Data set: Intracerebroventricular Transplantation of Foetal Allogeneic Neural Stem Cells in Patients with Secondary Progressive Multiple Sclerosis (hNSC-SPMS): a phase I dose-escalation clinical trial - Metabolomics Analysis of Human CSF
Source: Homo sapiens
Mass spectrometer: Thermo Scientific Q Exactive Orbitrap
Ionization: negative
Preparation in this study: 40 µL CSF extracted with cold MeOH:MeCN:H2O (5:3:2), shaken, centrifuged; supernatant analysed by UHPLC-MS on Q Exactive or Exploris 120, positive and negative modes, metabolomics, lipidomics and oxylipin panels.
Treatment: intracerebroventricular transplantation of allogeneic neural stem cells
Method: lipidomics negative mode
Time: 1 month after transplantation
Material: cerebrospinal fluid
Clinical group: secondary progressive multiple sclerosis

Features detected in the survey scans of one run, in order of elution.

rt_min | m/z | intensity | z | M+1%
3.82 | 683.173 | 7.8e3 | - | -
3.82 | 286.203 | 7.4e3 | - | -
3.83 | 715.611 | 8.6e4 | 1 | 55
3.83 | 235.145 | 8.1e3 | - | -
3.83 | 245.151 | 7.4e3 | - | -
3.84 | 572.112 | 1.2e4 | - | -
3.84 | 846.640 | 1.0e4 | - | -
3.84 | 175.133 | 9.6e3 | - | -
3.84 | 184.134 | 9.0e3 | - | -
3.84 | 135.044 | 8.0e3 | - | -
3.84 | 468.289 | 8.0e3 | - | -
3.84 | 192.102 | 7.3e3 | - | -
3.85 | 831.677 | 1.5e4 | - | -
3.85 | 243.197 | 9.1e3 | - | -
3.85 | 218.006 | 6.7e3 | - | -
3.86 | 849.670 | 1.2e4 | - | -
3.86 | 134.893 | 8.5e3 | - | -
3.86 | 279.164 | 8.4e3 | - | -
3.86 | 905.659 | 1.1e4 | - | -
3.86 | 423.193 | 8.5e3 | - | -
3.86 | 188.082 | 7.7e3 | - | -
3.87 | 647.129 | 9.9e3 | - | -
3.87 | 140.082 | 8.2e3 | - | -
3.87 | 194.118 | 8.0e3 | - | -
3.87 | 184.109 | 7.9e3 | - | -
3.87 | 323.221 | 7.8e3 | - | -
3.88 | 848.667 | 1.7e4 | - | -
3.88 | 774.637 | 1.4e4 | - | -
3.88 | 691.566 | 9.2e3 | - | -
3.88 | 497.168 | 8.9e3 | - | -
3.88 | 283.228 | 8.1e3 | - | -
3.89 | 131.070 | 9.1e3 | - | -
3.89 | 162.019 | 8.9e3 | - | -
3.89 | 155.070 | 8.2e3 | - | -
3.89 | 359.151 | 7.8e3 | - | -
3.89 | 231.090 | 7.1e3 | - | -
3.90 | 821.648 | 2.2e4 | - | -
3.90 | 832.678 | 1.2e4 | - | -
3.90 | 535.407 | 9.9e3 | - | -
3.90 | 177.066 | 6.9e3 | - | -
3.91 | 201.113 | 9.0e3 | - | -
3.91 | 585.286 | 7.6e3 | - | -
3.92 | 145.086 | 1.1e4 | - | -
3.92 | 183.037 | 1.0e4 | - | -
3.92 | 667.142 | 9.4e3 | - | -
3.92 | 188.092 | 7.9e3 | - | -
3.92 | 229.119 | 7.3e3 | - | -
3.92 | 180.077 | 7.1e3 | - | -
3.92 | 226.120 | 6.6e3 | - | -
3.93 | 144.066 | 2.6e4 | - | -
3.93 | 306.201 | 9.3e3 | - | -
3.93 | 156.980 | 9.3e3 | - | -
3.93 | 279.172 | 9.0e3 | - | -
3.93 | 554.346 | 8.2e3 | - | -
3.93 | 455.166 | 8.0e3 | - | -
3.93 | 197.014 | 7.9e3 | - | -
3.93 | 222.678 | 7.5e3 | - | -
3.93 | 223.377 | 1.4e4 | - | -
3.93 | 469.030 | 9.3e3 | - | -
3.93 | 225.186 | 8.8e3 | - | -
3.93 | 290.969 | 8.2e3 | - | -
3.93 | 239.159 | 7.6e3 | - | -
3.94 | 773.635 | 1.9e4 | - | -
3.94 | 823.647 | 1.1e4 | - | -
3.94 | 478.294 | 9.8e3 | - | -
3.94 | 135.055 | 9.5e3 | - | -
3.94 | 1097.955 | 8.9e3 | - | -
3.94 | 298.157 | 8.7e3 | - | -
3.94 | 367.359 | 8.6e3 | - | -
3.94 | 1028.898 | 8.2e3 | - | -
3.94 | 520.104 | 6.8e3 | - | -
3.95 | 859.708 | 1.6e4 | - | -
3.95 | 468.290 | 9.0e3 | - | -
3.95 | 445.240 | 7.7e3 | - | -
3.95 | 292.026 | 7.7e3 | - | -
3.95 | 243.160 | 7.6e3 | - | -
3.95 | 250.048 | 7.2e3 | - | -
3.95 | 845.692 | 1.2e4 | 1 | 73
3.95 | 181.952 | 8.8e3 | - | -
3.95 | 182.118 | 8.4e3 | - | -
3.95 | 235.145 | 7.3e3 | - | -
3.96 | 657.158 | 1.0e4 | - | -
3.96 | 339.327 | 7.1e3 | - | -
3.97 | 340.204 | 1.2e4 | - | -
3.97 | 215.129 | 9.1e3 | - | -
3.97 | 479.256 | 7.5e3 | - | -
3.97 | 192.077 | 7.3e3 | - | -
3.97 | 669.121 | 6.9e3 | - | -
3.98 | 250.145 | 9.2e3 | - | -
3.98 | 194.118 | 8.3e3 | - | -
3.99 | 201.124 | 8.3e3 | - | -
3.99 | 226.108 | 9.3e3 | - | -
3.99 | 174.001 | 7.4e3 | - | -
3.99 | 281.107 | 6.7e3 | - | -
3.99 | 185.129 | 6.5e3 | - | -
4.00 | 999.864 | 9.9e3 | - | -
4.00 | 554.347 | 9.0e3 | - | -
4.00 | 184.109 | 7.5e3 | - | -
4.01 | 860.710 | 1.4e4 | - | -
4.01 | 142.050 | 8.7e3 | - | -
